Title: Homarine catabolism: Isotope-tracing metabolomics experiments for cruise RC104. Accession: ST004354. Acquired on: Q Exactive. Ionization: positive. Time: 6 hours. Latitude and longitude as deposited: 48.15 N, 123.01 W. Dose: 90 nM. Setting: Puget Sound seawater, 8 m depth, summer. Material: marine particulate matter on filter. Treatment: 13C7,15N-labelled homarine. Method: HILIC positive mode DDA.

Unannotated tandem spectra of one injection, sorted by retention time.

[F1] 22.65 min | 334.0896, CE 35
329.0851,12
328.9248,8
311.0746,10
310.9142,100
306.0682,86
304.0539,6
292.9030,22
288.9330,10
288.0578,90
286.0416,8
284.9241,17
273.8015,6
270.0473,10
246.0107,5
240.1069,5
222.9120,8
217.0647,5
216.9840,6
215.8488,44
210.7676,5
80.0469,5

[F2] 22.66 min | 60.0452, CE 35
60.0816,1
60.0452,100

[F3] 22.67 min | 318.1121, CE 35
318.1124,10
313.1068,100
295.0958,60
294.9363,52
292.9230,19
290.0905,90
288.0750,10
286.0597,10
276.8184,6
272.0801,16
272.0435,13
270.0648,20
268.9462,18
254.0334,25
248.0440,43
234.0280,7
230.0331,9
227.0482,8
224.9443,13
219.0167,7

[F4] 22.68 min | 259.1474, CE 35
254.9070,12
250.9473,20
243.8907,16
236.0040,78
235.9707,46
230.9990,26
230.9634,41
230.9442,18
230.9325,30
217.9944,16
217.1587,21
212.9889,100
212.9771,32
212.9525,17
194.9776,16
134.0730,13
112.1053,12
70.0441,13
66.9874,11
66.0421,15

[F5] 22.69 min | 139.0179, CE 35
134.0128,33
116.0023,33
111.0921,12
104.8506,11
97.9918,15
61.8970,9
56.9656,100

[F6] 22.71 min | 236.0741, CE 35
230.9544,100
228.9291,16
219.8063,34
219.0473,19
212.9619,14
212.9520,17
210.9179,31
197.8983,9
194.9410,46
186.1279,9
102.8967,10
100.9188,9
81.8931,10
76.9046,9
66.0681,10
51.0087,9

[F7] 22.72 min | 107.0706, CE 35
105.0700,53
94.0344,46
91.0549,100
86.9751,43

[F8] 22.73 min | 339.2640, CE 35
333.7914,8
330.8955,9
313.9106,21
312.9083,100
312.8870,15
304.9171,28
294.9116,64
286.9064,29
282.9349,10
276.1959,75
272.8659,9
268.9461,9
244.8943,8
234.1855,28
220.1329,18
203.1064,13
161.0962,36
128.0089,7
68.9565,7

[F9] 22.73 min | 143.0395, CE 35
143.0397,5
138.0343,12
120.0239,100
97.0082,17

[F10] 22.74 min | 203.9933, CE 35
201.0300,4
198.9888,5
180.9775,4
180.9397,6
180.9090,4
178.0143,65
173.0089,28
162.9293,8
154.9983,100
136.9879,6
136.9500,10

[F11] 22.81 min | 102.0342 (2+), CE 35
120.0239,21
97.0081,100
88.0237,5
79.0186,6
78.9977,9
74.0972,5
74.0608,7
60.9585,25
56.9656,6

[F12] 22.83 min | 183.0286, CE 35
178.0229,52
177.9345,7
174.9975,10
160.0125,33
156.9868,23
155.0070,100
136.9966,81
135.9919,11
95.0862,5

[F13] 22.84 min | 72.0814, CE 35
72.0815,100
57.0581,7
55.0551,22

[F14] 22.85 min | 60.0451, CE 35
60.0816,1
60.0452,100

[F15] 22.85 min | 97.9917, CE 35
56.9656,100

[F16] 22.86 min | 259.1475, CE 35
254.9579,14
250.9480,26
236.0047,58
235.9924,22
235.9709,19
230.9990,20
230.9639,36
230.9327,23
223.9279,12
212.9882,100
212.9772,26
209.9672,19
194.9779,13
188.9967,9
176.8204,13
173.9964,11
67.0197,10
53.9912,9

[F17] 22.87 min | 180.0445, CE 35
174.9982,20
174.9849,55
157.0285,11
156.9870,70
153.0094,4
152.0232,25
134.0127,100
116.0022,38
97.9919,16
56.9656,22

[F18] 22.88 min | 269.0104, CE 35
202.9213,6
198.9621,8
176.0258,13
158.0151,6
144.9274,5
128.9537,100
77.0893,4
66.9014,5

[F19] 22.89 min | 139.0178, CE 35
134.0126,28
116.0023,32
111.0919,11
97.9919,23
69.0929,8
56.9656,100

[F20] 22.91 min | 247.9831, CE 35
242.9544,6
224.9443,50
222.0040,5
219.8111,10
206.9341,33
203.9934,6
198.9879,14
198.9712,4
196.0248,7
180.9777,7
178.0143,100
173.0090,40
160.0036,6
154.9982,96
136.9877,4
128.9538,6

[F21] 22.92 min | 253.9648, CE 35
253.9648,8
248.9541,31
230.9495,100
212.9385,90

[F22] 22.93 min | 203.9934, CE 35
198.9877,6
196.0247,4
178.0143,65
173.0089,28
162.9293,6
160.0034,6
154.9983,100
136.9879,5
136.9499,7

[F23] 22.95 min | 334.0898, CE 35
311.0736,8
310.9139,75
306.0682,80
304.0529,5
292.9024,18
289.8952,6
288.9326,6
288.0575,100
286.0414,8
284.9239,18
266.9123,7
246.0108,6
222.9116,5

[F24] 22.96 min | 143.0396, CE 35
143.0397,6
138.0344,13
120.0239,100
97.0081,16

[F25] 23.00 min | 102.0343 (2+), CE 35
120.0239,22
97.0081,100
88.0238,4
79.0185,6
78.9978,7
74.0972,5
74.0608,6
60.9585,26
56.9656,5

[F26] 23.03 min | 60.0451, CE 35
60.0816,1
60.0452,100

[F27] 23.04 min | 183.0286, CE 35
178.0229,43
174.9977,8
160.0126,29
156.9871,16
155.0071,100
136.9966,74
135.9921,10
118.9862,4
117.9817,5

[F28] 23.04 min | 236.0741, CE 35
230.9541,100
228.9281,15
219.0479,19
212.9609,23
210.9175,31
197.7727,9
194.9404,29
154.9331,10
150.9593,8
104.8996,8
103.1042,7
100.0738,8
66.0118,11
65.9265,8

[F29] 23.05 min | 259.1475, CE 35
254.9578,12
254.0152,14
250.9483,23
248.9432,12
236.0049,57
235.9922,20
235.9714,24
235.9512,9
230.9993,22
230.9641,27
230.9330,20
212.9888,100
212.9765,27
212.9526,19
209.9680,16
194.9783,23
140.1647,10
110.8701,11
69.0196,8

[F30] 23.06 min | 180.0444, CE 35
174.9985,16
174.9848,42
157.0285,9
156.9870,61
152.0232,30
134.0127,100
116.0023,38
97.9918,16
56.9656,20

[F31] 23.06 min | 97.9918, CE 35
56.9656,100

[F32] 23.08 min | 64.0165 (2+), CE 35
120.4644,83
119.2443,82
107.2870,75
76.8520,81
74.9699,78
74.5266,82
74.5092,80
74.4644,87
71.4365,91
71.3981,81
71.3735,76
71.3533,83
69.8768,75
68.5424,96
68.4908,100
65.8381,82
58.5459,76

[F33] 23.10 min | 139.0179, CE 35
134.0127,26
116.0023,34
111.0919,13
97.9919,26
87.0053,8
78.0010,8
66.0368,10
56.9656,100

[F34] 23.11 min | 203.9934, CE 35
196.0248,5
180.9088,4
178.0142,67
173.0089,33
162.9294,6
160.0038,6
154.9982,100
136.9876,6
136.9500,7

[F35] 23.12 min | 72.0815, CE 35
72.0815,100
57.0581,9
55.0551,24
53.0394,1

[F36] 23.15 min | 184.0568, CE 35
179.0518,21
179.0242,61
178.9340,35
178.0237,18
161.0593,19
161.0407,86
161.0345,18
161.0140,27
160.9236,28
156.0079,100
155.0074,38
143.0305,28
138.0057,28
137.9975,77
137.9715,14
136.9966,31
136.0460,33
135.0619,39
118.0353,36
117.0512,51
72.0817,17

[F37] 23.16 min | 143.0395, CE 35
143.0396,5
138.0344,15
120.0239,100
97.0081,16

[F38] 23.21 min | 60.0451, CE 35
60.0816,1
60.0452,100

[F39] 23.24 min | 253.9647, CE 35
253.9654,7
248.9517,12
230.9496,98
212.9385,100

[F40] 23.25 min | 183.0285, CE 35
178.0229,51
174.9976,6
160.0124,31
156.9871,12
155.0070,100
136.9966,79
135.9999,5
135.9920,9

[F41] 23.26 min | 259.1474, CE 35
253.9820,13
250.9481,20
236.0046,72
235.9924,18
235.9719,18
230.9983,14
230.9636,33
230.9327,20
214.9352,10
212.9887,100
212.9770,22
212.9528,25
209.9677,25
194.9786,14
99.9539,11
61.0582,9
53.9770,8

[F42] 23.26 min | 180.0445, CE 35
174.9985,12
174.9847,32
157.0285,10
156.9870,43
153.0098,4
152.0232,24
134.0126,100
116.0022,36
97.9918,11
56.9656,18

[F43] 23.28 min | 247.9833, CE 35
242.9549,11
224.9445,62
222.0038,5
220.2751,11
206.9343,40
203.9933,8
201.0299,5
198.9879,10
196.0249,9
178.0143,100
173.0089,35
160.0038,4
154.9983,88
136.9879,4

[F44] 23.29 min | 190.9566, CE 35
190.9565,100
151.1319,5
135.1089,5

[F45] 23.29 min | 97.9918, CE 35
56.9656,100

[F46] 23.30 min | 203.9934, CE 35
180.9778,4
178.0142,64
173.0090,30
162.9291,6
160.0037,5
154.9982,100
136.9880,6
136.9499,6

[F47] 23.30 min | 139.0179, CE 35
134.0125,44
116.0022,35
97.9918,38
78.0219,17
65.9753,13
56.9656,100

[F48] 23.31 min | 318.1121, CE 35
318.1128,8
313.1068,100
295.0962,64
294.9539,5
294.9357,23
292.9230,13
290.0905,73
288.0748,22
286.0598,6
272.0794,15
272.0444,17
270.0644,18
268.9469,14
268.0491,9
254.0330,25
250.9359,5
248.0440,46
230.0341,14
225.8542,7
224.9447,12
219.0175,7
206.9344,8

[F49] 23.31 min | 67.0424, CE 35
67.0424,94
58.9958,100
54.2872,83

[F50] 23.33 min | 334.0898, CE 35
329.0856,8
311.0737,7
310.9139,37
306.0682,100
304.0529,8
301.9791,5
292.9036,8
288.0575,96
286.0425,10
284.9240,6
270.0482,4
266.9134,4
264.0216,5
234.9952,4
222.9120,5
216.9018,6
216.8891,18

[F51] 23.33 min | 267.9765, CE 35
261.2937,73
227.0392,95
174.9920,100
153.0363,85
128.9536,96
123.8466,87
119.9344,77
65.9694,87
51.0488,82

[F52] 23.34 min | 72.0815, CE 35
72.0815,100
57.0581,8
55.0551,26

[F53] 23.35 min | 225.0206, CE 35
208.1814,25
201.9640,12
199.0419,12
198.9716,16
198.9622,26
198.9341,19
179.0058,8
176.0257,100
175.9931,9
158.0153,55
157.9824,6
156.1789,5
153.0095,54
134.9991,61
132.9596,5
132.9234,5
124.0893,5
96.0814,35
77.9361,5
70.0660,9
65.9437,5
65.9054,5

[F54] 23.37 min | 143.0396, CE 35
143.0400,4
138.0344,13
120.0239,100
97.0081,18
95.0497,6

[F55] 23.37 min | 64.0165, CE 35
59.8641,90
58.7789,80
56.6323,79
54.5020,100
54.2787,79
53.7748,77

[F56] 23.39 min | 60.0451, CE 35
60.0816,1
60.0452,100

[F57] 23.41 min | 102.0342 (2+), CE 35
120.0239,18
97.0081,100
88.0238,5
79.0185,5
78.9978,7
74.0972,5
74.0608,7
60.9585,26

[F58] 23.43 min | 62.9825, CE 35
62.9826,100
53.0642,14
51.0459,11
50.8288,13

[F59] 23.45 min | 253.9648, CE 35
253.9648,6
248.9542,22
230.9495,100
212.9385,88
128.9537,4
68.8926,4

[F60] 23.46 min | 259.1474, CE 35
250.9487,32
236.0046,40
235.9713,31
230.9638,26
221.7635,58
212.9882,100
212.9775,34
177.0786,23
140.8137,22
97.9004,21
69.0835,20
69.0522,26
68.9589,23

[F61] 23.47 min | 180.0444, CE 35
174.9984,10
174.9849,29
157.0288,9
156.9871,34
152.0232,28
134.0126,100
116.0023,34
97.9919,13
56.9656,13

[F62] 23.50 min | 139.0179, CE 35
134.0128,50
130.8473,12
123.9152,10
116.0023,51
97.9918,25
56.9656,100

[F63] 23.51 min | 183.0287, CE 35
178.0231,51
177.9347,8
174.9976,7
160.0124,30
159.9240,5
156.9870,17
155.0070,100
154.0027,6
153.0098,5
136.9966,83
136.0004,5
135.9921,12
117.9817,9
99.9712,4
95.0860,4
